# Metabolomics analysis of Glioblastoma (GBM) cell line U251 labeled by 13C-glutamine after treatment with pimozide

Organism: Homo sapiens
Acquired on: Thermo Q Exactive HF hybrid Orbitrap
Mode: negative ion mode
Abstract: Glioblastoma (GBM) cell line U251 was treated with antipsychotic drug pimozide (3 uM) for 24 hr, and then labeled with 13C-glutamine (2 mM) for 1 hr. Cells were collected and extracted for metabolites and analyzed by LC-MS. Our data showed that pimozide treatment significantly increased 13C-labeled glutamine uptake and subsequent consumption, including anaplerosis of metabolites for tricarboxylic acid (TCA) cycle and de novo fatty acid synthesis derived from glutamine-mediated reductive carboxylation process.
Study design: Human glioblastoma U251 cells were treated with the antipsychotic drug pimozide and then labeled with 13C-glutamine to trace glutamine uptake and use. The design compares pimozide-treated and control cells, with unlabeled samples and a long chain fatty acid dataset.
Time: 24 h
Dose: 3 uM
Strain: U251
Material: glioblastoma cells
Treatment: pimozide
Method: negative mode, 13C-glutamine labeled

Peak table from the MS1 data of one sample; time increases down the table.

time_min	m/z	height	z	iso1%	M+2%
1.61	158.847	5.4e5	-	-	-
1.61	210.842	3.1e5	-	-	-
1.61	231.003	2.2e5	-	-	-
1.61	132.868	6.1e5	-	-	-
1.61	136.863	2.3e5	-	-	-
1.61	205.840	2.5e5	-	-	-
1.61	163.025	2.4e5	-	-	-
1.61	376.101	2.3e5	-	-	-
1.62	166.833	2.9e5	1	14	-
1.62	248.960	2.8e5	-	-	-
1.62	161.009	1.4e6	1	6	-
1.62	239.065	7.5e5	1	11	-
1.62	180.973	5.9e5	-	-	-
1.62	110.899	3.0e5	-	-	-
1.62	214.884	2.5e5	-	-	-
1.62	190.928	2.3e5	-	-	-
1.62	297.023	1.9e5	-	-	-
1.62	154.919	1.9e5	-	-	-
1.62	220.871	1.8e5	-	-	-
1.62	152.884	7.7e5	-	-	-
1.62	150.887	7.6e5	-	-	-
1.62	201.802	3.6e5	-	-	-
1.62	170.944	3.5e5	-	-	-
1.62	207.837	2.8e5	-	-	-
1.62	154.881	2.7e5	-	-	-
1.62	228.903	2.5e5	-	-	-
1.62	130.015	1.6e6	1	5	-
1.62	238.931	3.2e5	-	-	-
1.63	252.110	8.9e5	1	3	-
1.63	247.093	6.9e5	1	10	-
1.63	272.907	2.6e5	-	-	-
1.63	321.918	2.4e5	-	-	-
1.63	274.092	2.2e5	-	-	-
1.64	315.081	1.2e6	1	12	-
1.64	261.963	1.1e6	-	-	-
1.64	104.035	1.1e6	-	-	-
1.64	263.960	7.1e5	-	-	-
1.64	266.005	6.7e5	-	-	-
1.64	270.910	4.4e5	-	-	-
1.64	282.020	4.4e5	-	-	-
1.64	271.991	4.0e5	-	-	-
1.64	530.172	3.5e5	1	12	-
1.64	219.978	2.9e5	-	-	-
1.64	84.045	2.8e5	-	-	-
1.64	373.039	1.9e5	-	-	-
1.64	323.963	1.8e5	-	-	-
1.64	74.025	1.3e6	-	-	-
1.64	182.023	9.0e5	1	3	36
1.64	244.023	4.9e5	-	-	-
1.64	147.043	3.8e5	-	-	-
1.64	379.077	3.6e5	1	13	65
1.64	319.921	2.7e5	-	-	-
1.64	359.053	2.5e5	-	-	-
1.64	260.038	2.3e5	-	-	-
1.65	269.958	5.3e5	-	-	-
1.65	628.056	2.8e5	1	24	-
1.65	68.996	2.6e5	-	-	-
1.65	224.955	2.4e5	-	-	-
1.65	274.104	1.9e5	-	-	-
1.65	247.976	1.2e6	-	-	-
1.65	207.989	8.4e5	-	-	-
1.65	172.013	7.2e5	-	-	-
1.65	229.971	4.9e5	-	-	-
1.65	212.000	4.6e5	1	23	-
1.65	249.973	4.0e5	-	-	-
1.65	202.973	3.3e5	-	-	-
1.65	209.987	2.8e5	-	-	-
1.65	163.025	2.7e5	-	-	-
1.65	166.996	2.7e5	-	-	-
1.65	169.999	2.1e5	-	-	-
1.65	212.050	1.8e5	-	-	-
1.66	184.059	1.4e6	-	-	-
1.66	249.992	5.5e5	-	-	-
1.66	203.104	3.4e5	-	-	-
1.66	258.005	3.3e5	-	-	-
1.66	202.036	2.6e5	-	-	-
1.66	339.087	2.3e5	-	-	-
1.66	251.989	1.9e5	-	-	-
1.66	228.010	1.5e6	1	7	35
1.66	217.119	7.6e5	-	-	-
1.66	227.103	5.9e5	-	-	-
1.66	307.103	2.9e5	-	-	-
1.66	260.021	2.9e5	-	-	-
1.66	248.115	2.3e5	-	-	-
1.66	114.030	1.8e6	-	-	-
1.66	149.046	1.3e6	-	-	-
1.66	243.098	8.6e5	-	-	-
1.66	158.020	7.4e5	-	-	-
1.66	281.054	7.1e5	-	-	-
1.66	68.050	5.0e5	-	-	-
1.66	283.115	3.7e5	-	-	-
1.66	297.070	3.2e5	-	-	-
1.66	172.026	2.8e5	-	-	-
1.66	397.092	2.7e5	-	-	-
1.66	205.035	2.6e5	-	-	-
1.66	663.020	2.4e5	-	-	-
1.66	284.118	2.2e5	-	-	-
1.66	225.008	2.2e5	-	-	-
1.66	302.086	2.2e5	-	-	-
1.66	304.046	2.1e5	-	-	-
1.66	387.047	1.8e5	-	-	-
1.66	257.028	1.8e5	-	-	-
1.66	175.025	1.8e6	-	-	-
1.66	124.991	1.7e6	-	-	-
1.66	332.109	1.5e6	1	12	-
1.66	346.056	1.3e6	1	24	-
1.66	173.057	1.3e6	-	-	-
1.66	177.041	1.2e6	-	-	-
1.66	176.056	1.0e6	-	-	-
1.66	286.054	8.1e5	-	-	-
1.66	156.030	6.8e5	-	-	-
1.66	280.051	5.8e5	-	-	-
1.66	125.001	4.9e5	-	-	-
1.66	302.031	4.8e5	-	-	-
1.66	111.009	4.5e5	-	-	-
1.66	558.064	4.3e5	-	-	-
1.66	329.021	4.3e5	-	-	-
1.66	221.030	4.3e5	-	-	-
1.66	139.051	4.0e5	-	-	-
1.66	262.044	4.0e5	-	-	-
1.66	162.041	3.6e5	-	-	-
1.66	390.115	3.4e5	-	-	-
1.66	229.083	3.4e5	-	-	-
1.66	542.066	3.3e5	-	-	-
1.66	381.042	3.3e5	-	-	-
1.66	764.051	3.3e5	-	-	-
1.66	233.996	3.1e5	-	-	-
1.66	158.046	3.0e5	-	-	-
1.66	369.098	2.9e5	-	-	-
1.66	71.014	2.8e5	-	-	-
1.66	152.035	2.7e5	-	-	-
1.66	444.021	2.4e5	-	-	-
1.66	290.088	2.4e5	-	-	-
1.66	239.044	2.3e5	-	-	-
1.66	424.075	2.3e5	-	-	-
1.66	131.046	2.0e5	-	-	-
1.66	176.002	1.9e5	-	-	-
1.67	243.062	1.1e6	-	-	-
1.67	87.009	9.1e5	-	-	-
1.67	149.028	8.3e5	-	-	-
1.67	92.035	3.8e5	-	-	-
1.67	233.078	3.6e5	-	-	-
1.67	187.001	3.4e5	-	-	-
1.67	119.035	2.9e5	-	-	-
1.67	474.060	2.7e5	-	-	-
1.67	371.071	2.3e5	-	-	-
1.67	177.051	1.4e6	-	-	-
1.67	288.083	1.0e6	-	-	-
1.67	88.040	8.7e5	-	-	-
1.67	305.018	6.4e5	-	-	-
1.67	592.043	5.0e5	-	-	-
1.67	702.085	4.1e5	-	-	-
1.67	269.025	3.0e5	-	-	-
1.67	434.053	2.9e5	-	-	-
1.67	662.604	2.9e5	-	-	-
1.67	129.019	2.6e5	-	-	-
1.67	148.980	1.2e6	-	-	-
1.67	114.020	1.2e6	-	-	-
1.67	231.999	9.5e5	-	-	-
1.67	576.030	7.9e5	-	-	-
1.67	563.952	5.3e5	-	-	-
1.67	605.072	5.1e5	-	-	-
1.67	242.028	5.0e5	-	-	-
1.67	166.051	4.4e5	-	-	-
1.67	187.042	3.5e5	-	-	-
1.67	207.070	3.2e5	-	-	-
1.67	217.012	3.1e5	-	-	-
1.67	208.983	2.8e5	-	-	-
1.67	144.013	2.6e5	-	-	-
1.67	626.052	2.4e5	-	-	-
1.67	100.023	2.2e5	-	-	-
1.67	249.055	1.3e6	1	8	-
1.67	720.059	7.7e5	1	35	33
1.67	463.998	5.5e5	-	-	-
1.67	730.090	3.8e5	-	-	-
1.67	260.057	3.6e5	-	-	-
1.67	603.033	3.1e5	-	-	-
1.67	499.974	2.8e5	-	-	-
1.67	276.053	3.8e5	-	-	-
1.67	291.452	2.9e5	-	-	-
1.67	252.065	2.7e5	-	-	-
1.67	102.056	2.5e5	-	-	-
1.67	578.027	1.9e5	-	-	-
1.68	146.028	1.6e6	-	-	-
1.68	216.031	1.3e6	-	-	-
1.68	204.033	2.8e5	-	-	-
1.68	184.020	2.1e5	-	-	-
1.68	234.061	1.9e5	-	-	-
1.69	253.040	3.9e5	-	-	-
1.69	248.023	3.1e5	-	-	-
1.69	209.050	2.9e5	-	-	-
1.69	277.105	7.5e5	-	-	-
1.69	119.017	4.2e5	-	-	-
1.69	645.176	1.2e6	1	16	-
1.69	616.168	5.9e5	-	-	-
1.69	134.018	4.4e5	-	-	-
1.69	617.173	3.9e5	-	-	-
1.69	293.083	2.6e5	-	-	-
1.69	409.069	9.0e5	-	-	-
1.69	657.124	4.6e5	1	41	-
